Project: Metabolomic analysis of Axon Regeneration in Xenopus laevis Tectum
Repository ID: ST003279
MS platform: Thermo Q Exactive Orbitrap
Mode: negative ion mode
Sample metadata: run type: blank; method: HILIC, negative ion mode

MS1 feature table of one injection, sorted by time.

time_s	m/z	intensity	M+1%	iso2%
581	204.9437	9.8e3	-	-
581	242.9435	7.4e3	-	-
581	188.9712	7.0e3	-	-
581	316.9481	6.9e3	-	-
581	258.9160	6.3e3	-	-
581	164.9265	5.3e3	-	-
581	194.9882	5.1e3	-	-
581	235.0836	4.4e3	-	-
581	262.9763	4.2e3	-	-
581	330.9639	3.3e3	-	-
581	196.9465	3.3e3	-	-
581	119.9459	2.7e3	-	-
581	310.9313	2.1e3	-	-
590	172.0873	2.3e4	-	-
590	128.9585	2.9e3	-	-
590	158.9902	2.3e3	-	-
590	87.7318	8.2e2	-	-
590	635.7969	4.7e2	-	-
591	789.5587	6.1e2	-	-
595	82.9707	1.7e4	-	-
595	174.9555	1.4e4	-	-
595	92.0058	1.3e4	-	-
595	180.9724	1.3e4	-	-
595	208.0643	9.5e3	-	-
595	158.9778	6.3e3	-	-
595	132.8669	6.2e3	-	-
595	93.0067	5.1e3	-	-
595	188.9712	4.8e3	-	-
595	127.0002	2.7e3	-	-
595	182.8961	2.3e3	-	-
595	173.0907	2.0e3	-	-
595	248.8871	1.6e3	-	-
595	196.9466	9.6e2	-	-
599	87.7274	7.2e2	-	-
599	87.7330	6.6e2	-	-
601	87.7287	9.8e2	-	-
601	789.5718	6.5e2	-	-
602	993.5685	4.2e2	-	-
604	789.5882	6.4e2	-	-
605	180.9725	2.3e4	-	-
605	170.8702	2.1e4	-	-
605	208.0644	1.9e4	-	-
605	132.8669	1.8e4	-	-
605	80.9736	1.8e4	-	-
605	105.0182	1.6e4	-	-
605	248.9606	1.1e4	-	-
605	127.0003	9.5e3	-	-
605	128.9586	6.9e3	-	-
605	119.0339	6.9e3	-	-
605	210.0614	6.0e3	-	-
605	218.0932	5.5e3	-	-
605	316.9481	4.1e3	-	-
605	421.2271	4.1e3	-	-
605	235.0836	3.7e3	-	-
605	113.9878	3.3e3	-	-
605	194.9882	2.6e3	-	-
605	244.9854	1.8e3	-	-
605	286.0812	1.4e3	-	-
607	212.9789	1.6e3	-	-
610	188.9712	1.4e4	-	-
610	242.9435	1.0e4	-	-
610	164.9265	8.8e3	-	-
610	262.9763	3.2e3	-	-
610	324.9470	2.1e3	-	-
610	91.8757	6.1e2	-	-
615	789.5159	5.5e2	-	-
615	720.2491	2.9e2	-	-
618	789.5420	7.8e2	-	-
619	87.7295	7.5e2	-	-
619	87.7282	5.6e2	-	-
621	80.9736	5.2e3	-	-
629	180.9724	2.6e3	-	-
629	92.0058	1.9e3	-	-
630	132.8668	1.5e4	-	-
630	190.9279	1.5e4	-	-
630	188.9712	1.5e4	-	-
630	208.0643	1.4e4	-	-
630	127.0002	8.2e3	-	-
630	242.9435	7.6e3	-	-
630	248.9605	5.1e3	-	-
630	128.9585	4.9e3	-	-
630	421.2270	4.7e3	-	-
630	119.0339	4.6e3	-	-
630	210.0614	4.0e3	-	-
630	136.8621	3.8e3	-	-
630	102.9556	2.3e3	-	-
630	218.0931	2.3e3	-	-
630	105.9592	2.2e3	-	-
630	194.9882	2.1e3	-	-
630	316.9481	1.8e3	-	-
630	238.9316	1.3e3	-	-
630	87.7328	5.3e2	-	-
632	789.5278	7.3e2	-	-
638	92.0058	1.0e4	-	-
638	119.0339	7.1e3	-	-
638	87.7313	4.9e2	-	-
639	132.8668	7.7e3	-	-
639	286.0812	8.0e2	-	-
641	218.0932	2.7e3	-	-
641	194.9882	2.2e3	-	-
641	170.9435	1.9e3	-	-
641	136.9088	6.8e2	-	-
643	235.0835	2.3e3	-	-
643	160.8426	2.2e3	-	-
643	114.9887	9.5e2	-	-
643	789.5512	9.4e2	-	-
643	126.8800	9.1e2	-	-
643	141.0160	5.1e2	-	-
643	160.9754	4.1e2	-	-
647	180.9394	5.7e2	-	-
649	82.9706	2.0e4	-	-
649	208.0643	1.8e4	9	33
649	188.9712	1.6e4	-	-
649	92.0058	1.5e4	-	-
649	180.9724	1.5e4	-	-
649	190.9279	1.2e4	-	-
649	132.8668	1.2e4	-	-
649	119.0339	1.0e4	-	-
649	242.9435	8.7e3	-	-
649	134.8639	6.9e3	-	-
649	218.0932	6.2e3	-	-
649	127.0002	6.0e3	-	-
649	256.9593	5.6e3	-	-
649	134.8651	5.6e3	-	-
649	128.9586	5.6e3	-	-
649	248.9605	5.3e3	-	-
649	235.0835	4.3e3	-	-
649	202.9870	3.6e3	-	-
649	189.9310	3.4e3	-	-
649	158.9902	3.3e3	-	-
649	170.9435	2.9e3	-	-
649	140.9851	2.9e3	-	-
649	212.9789	2.5e3	-	-
649	262.9763	2.5e3	-	-
649	166.9236	2.0e3	-	-
649	232.9146	2.0e3	-	-
649	318.9300	1.8e3	-	-
649	324.9470	1.6e3	-	-
649	344.9794	1.6e3	-	-
649	332.9457	1.6e3	-	-
649	129.9748	1.3e3	-	-
649	330.9639	1.3e3	-	-
649	172.9406	1.2e3	-	-
649	635.7126	4.3e2	-	-
655	208.9342	1.2e4	-	-
655	180.9724	1.2e4	-	-
655	132.8668	1.1e4	-	-
655	164.9265	7.4e3	-	-
655	127.0002	5.7e3	-	-
655	136.8621	3.7e3	-	-
655	218.9631	2.0e3	-	-
655	87.7253	8.8e2	-	-
655	189.9745	6.4e2	-	-
657	82.9706	7.8e3	-	-
657	210.0614	3.3e3	-	-
658	87.7300	7.4e2	-	-
660	119.0339	7.7e3	-	-
669	172.0873	1.4e4	-	-
669	180.9724	6.7e3	-	-
669	119.0339	5.8e3	-	-
669	421.2271	4.2e3	-	-
671	789.5597	9.9e2	-	-
672	789.5394	8.4e2	-	-
672	87.7280	6.8e2	-	-
674	87.7294	7.0e2	-	-
675	180.9724	1.8e4	-	-
675	134.8640	1.7e4	-	-
675	127.0003	1.4e4	-	-
675	421.2272	1.1e4	-	-
675	119.0339	9.4e3	-	-
675	208.9343	8.8e3	-	-
675	242.9436	8.7e3	-	-
675	105.0182	6.9e3	-	-
675	128.9586	6.6e3	-	-
675	248.9606	6.5e3	-	-
675	105.9592	6.4e3	-	-
675	235.0836	5.7e3	-	-
675	194.9882	4.3e3	-	-
675	218.0932	4.0e3	-	-
675	209.0677	3.2e3	-	-
675	113.9879	2.8e3	-	-
675	262.9763	2.4e3	-	-
675	87.7288	1.2e3	-	-
683	174.9555	2.2e4	-	-
683	180.9725	9.9e3	-	-
683	127.0003	8.3e3	-	-
683	248.9606	4.5e3	-	-
683	421.2272	4.3e3	-	-
683	170.8326	3.3e3	-	-
683	107.9551	5.2e2	-	-
686	84.9499	8.8e2	-	-
686	418.0813	6.8e2	-	-
688	789.5947	8.1e2	-	-
688	87.7339	8.0e2	-	-
689	188.9712	1.7e4	-	-
689	190.9280	1.3e4	-	-
689	128.9586	8.7e3	-	-
689	421.2272	6.5e3	-	-
689	118.0036	5.3e2	-	-
692	195.8104	1.5e4	-	-
692	119.0339	1.3e4	-	-
692	94.9893	1.0e4	-	-
692	166.8325	9.7e3	-	-
692	105.9593	9.0e3	-	-
692	204.9438	8.7e3	-	-
692	164.9266	8.5e3	-	-
692	170.9436	6.7e3	-	-
692	180.8991	6.3e3	-	-
692	168.8356	5.1e3	-	-
692	286.0812	3.3e3	-	-
692	238.9317	3.2e3	-	-
692	96.9864	3.1e3	-	-
692	381.1605	2.6e3	-	-
692	203.9469	2.5e3	-	-
692	186.1031	1.9e3	-	-
692	180.9394	9.5e2	-	-
692	160.8381	9.3e2	-	-
692	993.4892	7.7e2	-	-
692	279.0559	7.5e2	-	-
692	386.0749	7.2e2	-	-
692	191.9457	6.8e2	-	-
692	87.7347	5.6e2	-	-
694	134.8639	2.3e4	-	-
694	158.8460	2.0e4	-	-
694	134.8651	1.6e4	-	-
694	161.8416	1.6e4	-	-
694	127.0003	1.2e4	-	-
694	210.9314	1.1e4	-	-
694	170.8326	1.0e4	-	-
694	159.8444	9.8e3	-	-
694	218.0933	9.6e3	-	-
694	136.8621	9.5e3	-	-
694	248.9606	7.1e3	-	-
694	194.9882	4.7e3	-	-
694	286.9123	4.4e3	-	-
694	136.8610	4.3e3	-	-
694	172.8296	3.8e3	-	-
694	158.9778	3.6e3	-	-
694	178.9424	3.0e3	-	-
694	316.9482	2.5e3	-	-
694	154.8977	2.5e3	-	-
694	209.9339	2.3e3	-	-
694	330.9640	1.8e3	-	-
694	172.8313	1.6e3	-	-
694	288.9093	1.5e3	-	-
694	264.9347	1.3e3	-	-
694	383.1574	8.8e2	-	-
694	87.7313	6.1e2	-	-
696	87.7328	7.0e2	-	-
699	102.9557	1.0e4	-	-
699	92.0058	9.2e3	-	-
699	94.9239	3.5e3	-	-
699	93.0067	3.4e3	-	-
700	159.8444	8.2e3	-	-
700	193.8149	1.9e3	-	-
700	87.7284	8.3e2	-	-
705	158.8459	2.0e4	-	-
705	156.8947	1.3e3	-	-
705	230.8998	8.4e2	-	-
705	789.5450	5.9e2	-	-
707	257.8194	1.5e4	-	-
707	255.8223	1.4e4	-	-
707	174.9555	1.3e4	-	-
707	173.0907	1.3e4	-	-
707	189.8576	1.0e4	-	-
707	208.9343	1.0e4	-	-
707	170.8702	9.4e3	-	-
707	180.9725	9.0e3	-	-
707	172.8672	5.6e3	-	-
707	188.9713	5.3e3	-	-
707	259.8165	5.3e3	-	-
707	119.0339	3.5e3	-	-
707	105.9593	3.4e3	-	-
707	135.9700	3.0e3	-	-
707	256.9196	2.9e3	-	-
707	242.9436	2.6e3	-	-
707	186.8830	2.0e3	-	-
707	154.8977	1.9e3	-	-
707	152.8829	1.6e3	-	-
707	150.8858	1.6e3	-	-
707	191.8546	1.5e3	-	-
707	232.9147	1.4e3	-	-
707	256.8221	1.1e3	-	-
707	188.8608	9.1e2	-	-
707	261.8134	7.9e2	-	-
707	206.7891	6.1e2	-	-
707	181.8993	5.3e2	-	-
707	110.9989	5.2e2	-	-
707	148.9494	5.1e2	-	-
709	105.0182	2.1e4	-	-
709	82.9707	1.8e4	-	-
709	92.0058	1.4e4	-	-
709	187.8607	1.3e4	-	-
709	102.9557	8.8e3	-	-
709	180.8991	5.8e3	-	-
709	92.9268	5.1e3	-	-
709	93.0067	4.1e3	-	-
709	174.8643	1.0e3	-	-
709	192.9284	9.2e2	-	-
709	789.5739	8.9e2	-	-
709	87.7308	8.2e2	-	-
709	209.0615	8.2e2	-	-
709	307.9607	7.9e2	-	-
709	306.9195	6.5e2	-	-
709	183.8478	6.1e2	-	-
712	187.8605	1.7e4	-	-
712	189.8576	1.1e4	-	-
712	87.7324	1.1e3	-	-
712	87.7342	9.5e2	-	-
712	136.9089	7.2e2	-	-
712	257.0468	6.6e2	-	-
713	190.9280	9.4e3	-	-
718	87.7242	8.6e2	-	-
720	255.8223	1.6e4	-	-
720	193.8151	1.2e4	-	-
720	128.9586	1.1e4	-	-
720	198.8080	5.4e3	-	-
720	196.8110	4.7e3	-	-
720	222.0802	2.4e3	-	-
720	177.8442	2.0e3	-	-
720	121.9430	1.8e3	-	-
720	249.0994	1.7e3	-	-
720	258.8191	1.5e3	-	-
720	253.8270	1.5e3	-	-
720	252.1088	9.7e2	-	-
720	221.8004	9.2e2	-	-
720	183.8891	9.0e2	-	-
721	188.9712	7.7e3	-	-
721	107.9927	3.9e3	-	-
723	172.8673	1.1e4	-	-
723	184.8860	9.9e3	-	-
723	126.8800	3.9e3	-	-
723	185.8652	3.4e3	-	-
723	160.9535	2.7e3	-	-
723	238.9317	2.2e3	-	-
723	178.9424	1.8e3	-	-
723	166.9236	1.7e3	-	-
723	168.8748	1.6e3	-	-
723	161.8750	1.6e3	-	-
723	141.0160	1.3e3	-	-
723	128.9319	1.2e3	-	-
723	232.9147	1.2e3	-	-
723	179.8412	1.2e3	-	-
723	217.9627	1.1e3	-	-
723	277.1309	9.9e2	-	-
723	324.9471	9.5e2	-	-
723	278.9504	8.1e2	-	-
723	207.9183	7.5e2	-	-
723	110.9989	7.3e2	-	-
723	180.9383	6.5e2	-	-
724	180.9725	1.7e4	-	-
724	204.9438	1.7e4	-	-
724	174.9555	1.5e4	-	-
724	163.8388	1.4e4	-	-
724	128.9586	1.3e4	-	-
724	127.0003	1.2e4	-	-
724	180.8991	1.1e4	-	-
724	286.0813	1.1e4	13	-
724	248.9606	8.6e3	-	-
724	155.8733	8.5e3	-	-
724	188.8969	8.3e3	-	-
724	135.9700	7.1e3	-	-
724	214.1347	6.9e3	18	-
724	221.8522	6.6e3	-	-
724	148.0065	6.5e3	-	-
724	186.1032	6.3e3	-	-
724	219.8551	5.9e3	-	-
724	140.9119	5.7e3	-	-
724	200.1189	5.6e3	-	-
724	194.9149	5.6e3	-	-
724	381.1605	5.6e3	24	39
724	194.9882	4.9e3	-	-
724	167.9310	4.5e3	-	-
724	218.9596	4.4e3	-	-
724	190.8940	4.3e3	-	-
724	170.9436	4.3e3	-	-
724	244.9854	4.1e3	-	-
724	119.9459	4.1e3	-	-
724	166.9148	4.0e3	-	-
724	138.8592	3.9e3	-	-
724	191.8546	3.8e3	-	-
724	105.9593	3.7e3	-	-
724	173.0844	3.5e3	-	-
724	242.9436	3.4e3	-	-
724	262.9764	3.4e3	-	-
724	150.9407	3.3e3	-	-
724	129.9748	3.3e3	-	-
724	316.9482	3.1e3	-	-
724	330.9640	3.0e3	-	-
724	128.8771	2.8e3	-	-
724	142.9089	2.8e3	-	-
724	168.9119	2.5e3	-	-
724	284.0812	2.5e3	-	-
724	421.2272	2.4e3	-	-
724	206.9442	2.4e3	-	-
724	159.8780	2.4e3	-	-
724	298.0967	2.4e3	-	-
724	202.9871	2.4e3	-	-
724	206.0125	2.3e3	-	-
724	157.8703	2.2e3	-	-
